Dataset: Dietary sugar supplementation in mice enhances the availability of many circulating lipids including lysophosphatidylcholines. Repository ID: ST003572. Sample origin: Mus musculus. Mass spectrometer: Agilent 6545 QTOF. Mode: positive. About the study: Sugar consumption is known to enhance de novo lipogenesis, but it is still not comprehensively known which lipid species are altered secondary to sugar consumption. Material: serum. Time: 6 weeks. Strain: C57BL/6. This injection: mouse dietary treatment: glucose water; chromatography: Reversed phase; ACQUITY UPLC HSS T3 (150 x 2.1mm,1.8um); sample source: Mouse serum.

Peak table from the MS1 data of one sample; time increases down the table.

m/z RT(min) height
197.1 1.37 9.0e2
622.4 1.37 8.5e2
539.3 1.37 8.1e2
194.1 1.37 7.9e2
194.2 1.37 7.6e2
187.1 1.37 7.0e2
187.1 1.37 6.9e2
170.1 1.37 6.8e2
215.1 1.37 6.0e2
627.3 1.37 5.7e2
223.1 1.37 5.1e2
243.1 1.37 5.1e2
200.1 1.37 4.8e2
159.1 1.37 4.3e2
216.2 1.37 4.3e2
243.2 1.37 4.2e2
384.2 1.37 4.1e2
265.2 1.37 3.9e2
252.1 1.37 3.8e2
295.2 1.37 3.2e2
682.4 1.37 2.8e2
274.2 1.37 2.7e2
152.1 1.38 1.7e3
183.1 1.38 1.5e3
165.1 1.38 1.4e3
181.2 1.38 1.3e3
150.1 1.38 9.9e2
210.2 1.38 9.5e2
242.1 1.38 8.7e2
207.1 1.38 6.3e2
253.1 1.38 5.7e2
236.1 1.38 5.3e2
213.2 1.38 5.1e2
251.1 1.38 4.9e2
178.1 1.38 4.5e2
671.3 1.38 4.4e2
159.1 1.38 4.3e2
224.2 1.38 4.3e2
225.2 1.38 3.7e2
235.1 1.38 3.3e2
